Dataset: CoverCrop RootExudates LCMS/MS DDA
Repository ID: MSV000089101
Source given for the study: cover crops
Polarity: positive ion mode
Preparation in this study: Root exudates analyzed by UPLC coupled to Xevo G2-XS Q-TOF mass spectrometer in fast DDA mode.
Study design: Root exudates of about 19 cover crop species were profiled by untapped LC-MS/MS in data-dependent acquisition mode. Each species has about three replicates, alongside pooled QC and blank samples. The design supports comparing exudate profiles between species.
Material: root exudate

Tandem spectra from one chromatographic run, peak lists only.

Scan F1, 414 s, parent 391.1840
>15%: 111.049, 125.022, 171.115, 209.119, 218.134, 221.114, 261.148, 277.144, 291.192, 329.212, 331.190, 333.170, 333.219, 351.178, 351.198, 373.195, 373.210, 373.226

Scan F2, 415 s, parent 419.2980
>15%: 123.081, 145.101, 233.114, 259.167, 261.150, 317.210, 318.214, 319.233, 319.246, 320.247, 337.248, 359.185, 361.166, 361.200, 375.213, 401.262, 401.324, 402.242

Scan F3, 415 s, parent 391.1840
>15%: 105.068, 119.090, 123.081, 134.096, 135.079, 163.118, 193.082, 237.118, 262.190, 303.194, 329.205, 333.173, 351.181, 351.197, 373.168, 373.216, 374.208, 374.234

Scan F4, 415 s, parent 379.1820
>15%: 123.079, 163.120, 193.123, 235.139, 279.168, 291.191, 291.201, 299.176, 317.205, 319.195, 321.176, 321.211, 361.196, 361.215, 361.231, 361.285, 362.225, 362.259

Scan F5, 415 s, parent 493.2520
>15%: 112.117, 175.121, 259.146, 323.188, 337.021, 337.035, 348.272, 405.266, 414.235, 429.252, 431.252, 435.229, 435.284, 453.114, 475.227, 475.263, 475.318, 476.381

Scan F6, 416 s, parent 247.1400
>15%: 109.067, 109.105, 119.086, 137.097, 145.101, 159.118, 173.131, 211.148 | <15%: 93.069, 105.068, 115.053, 131.080, 131.091, 133.102, 159.127, 177.128, 191.078, 196.133

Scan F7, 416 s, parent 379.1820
>15%: 112.111, 123.119, 125.023, 193.117, 193.124, 224.113, 251.155, 277.177, 291.194, 297.197, 317.215, 321.166, 321.188, 321.209, 343.232, 361.201, 361.234, 379.177

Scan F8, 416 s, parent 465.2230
>15%: 112.112, 257.083, 263.164, 319.191, 331.199, 365.226, 377.230, 377.253, 403.248, 405.221, 407.236, 419.240, 447.230, 447.278, 447.318, 448.230, 448.276, 456.337

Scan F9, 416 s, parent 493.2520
>15%: 112.111, 119.057, 125.059, 143.091, 305.145, 311.162, 337.020, 371.260, 405.260, 431.282, 433.221, 452.329, 453.109, 453.124, 453.139, 475.232, 475.327, 475.362

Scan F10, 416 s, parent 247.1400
>15%: 107.086, 109.102, 119.087, 137.096, 173.134, 196.125 | <15%: 79.057, 95.089, 109.067, 111.077, 111.085, 115.050, 131.085, 138.109, 145.104, 156.096, 171.115, 174.147

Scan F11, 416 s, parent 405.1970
>15%: 219.105, 235.129, 306.171, 317.210, 347.187, 359.222, 387.211, 387.227 | <15%: 122.099, 123.081, 251.129, 291.159, 331.196, 343.232, 345.164, 387.175, 387.300, 388.306

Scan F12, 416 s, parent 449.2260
>15%: 112.116, 123.082, 149.097, 207.066, 349.154, 349.165, 361.243, 362.246, 363.224, 368.257, 387.257, 389.201, 391.201, 391.214, 403.248, 431.219, 431.245, 432.260

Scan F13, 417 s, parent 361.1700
>15%: 109.062, 119.081, 121.098, 123.086, 133.099, 147.118, 157.104, 184.100, 203.107, 259.163, 260.166, 261.152, 280.201, 299.206, 301.144, 303.161, 343.194, 344.191

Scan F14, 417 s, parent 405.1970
>15%: 149.096, 277.138, 317.208, 317.225, 343.231, 347.179, 347.199, 359.234, 365.196, 387.208, 387.223, 387.307, 388.256, 388.302 | <15%: 107.087, 237.110, 318.212, 388.214

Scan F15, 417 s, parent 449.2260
>15%: 135.081, 137.053, 219.098, 251.140, 361.224, 361.241, 387.232, 387.262, 389.197, 389.217, 390.212, 391.210, 413.261, 431.236, 431.264, 432.200, 432.290, 432.312

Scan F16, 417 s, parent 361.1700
>15%: 107.083, 108.086, 123.078, 147.080, 152.078, 159.125, 161.098, 191.070, 191.112, 203.102, 203.117, 229.137, 233.118, 259.163, 259.176, 279.151, 303.163, 343.188

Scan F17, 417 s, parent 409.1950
>15%: 121.105, 123.080, 181.088, 221.122, 223.093, 237.112, 251.129, 263.167, 279.151, 295.154, 347.252, 349.205, 351.183, 351.205, 369.203, 391.243, 391.264, 392.245

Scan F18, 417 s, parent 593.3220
>15%: 77.045, 112.109, 250.189, 278.181, 302.180, 388.275, 419.258, 422.664, 468.099, 477.361, 511.245, 533.338, 537.310, 558.391, 576.230, 576.319, 576.339, 576.419

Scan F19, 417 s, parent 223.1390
>15%: 93.070, 95.086, 111.082, 119.085, 123.083, 147.116, 165.124, 165.132, 180.093, 209.123 | <15%: 107.090, 115.053, 123.115, 133.062, 137.100, 163.153, 165.140, 223.142

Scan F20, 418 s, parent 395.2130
>15%: 112.113, 112.119, 117.075, 119.085, 161.102, 170.108, 175.114, 179.110, 212.131, 251.168, 277.179, 304.181, 304.704, 333.240, 337.200, 349.207, 377.231, 377.270

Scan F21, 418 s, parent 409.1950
>15%: 100.113, 109.102, 123.086, 223.094, 237.109, 251.153, 291.156, 321.247, 333.181, 333.220, 335.191, 349.773, 351.181, 351.204, 351.222, 373.282, 391.205, 391.247

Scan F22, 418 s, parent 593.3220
>15%: 123.084, 226.153, 280.119, 322.167, 349.196, 352.283, 425.224, 466.292, 503.253, 511.067, 533.282, 535.357, 537.263, 575.303, 575.342, 575.390, 575.413, 576.339

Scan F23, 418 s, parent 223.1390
>15%: 95.087, 97.970, 105.071, 107.086, 119.085, 121.101, 123.082, 135.127, 165.126, 167.072, 178.082, 191.080, 193.112, 195.108, 209.113, 209.124 | <15%: 93.080, 170.094

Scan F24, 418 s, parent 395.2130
>15%: 111.082, 112.113, 123.081, 134.038, 135.081, 137.060, 153.057, 165.090, 168.150, 179.121, 253.144, 283.172, 333.243, 335.181, 335.217, 337.196, 377.224, 377.269

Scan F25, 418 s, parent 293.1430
>15%: 91.054, 95.051, 95.086, 107.087, 121.099, 123.081, 131.086, 135.109, 149.098, 151.109, 165.087, 173.127, 177.130, 183.095, 190.170, 226.175, 235.128, 235.144

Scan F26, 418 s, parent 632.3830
>15%: 416.258, 434.276, 614.363, 614.399, 615.397 | <15%: 395.223, 407.189, 413.779, 416.273, 435.282, 451.368, 465.312, 501.226, 520.312, 566.819, 573.336, 615.324, 615.361

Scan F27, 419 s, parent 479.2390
>15%: 109.065, 112.119, 193.091, 198.189, 209.077, 245.117, 377.265, 391.244, 405.269, 417.271, 419.214, 419.253, 420.248, 435.250, 435.275, 461.249, 461.347, 462.257

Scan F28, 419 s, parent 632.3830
>15%: 109.069, 112.118, 114.072, 123.086, 179.133, 337.239, 434.259, 434.281, 468.835, 474.311, 521.355, 572.362, 589.766, 590.434, 591.896, 614.399, 615.342, 615.416

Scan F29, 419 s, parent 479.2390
>15%: 207.113, 251.129, 277.151, 323.197, 361.203, 365.188, 391.243, 391.278, 417.256, 417.277, 421.199, 421.229, 435.247, 441.226, 461.240, 461.263, 462.260, 462.335

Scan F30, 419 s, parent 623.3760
>15%: 121.106, 123.082, 139.120, 222.155, 257.071, 290.211, 296.164, 319.207, 364.242, 395.161, 396.218, 438.776, 500.257, 577.416, 605.342, 605.459, 606.285, 606.334
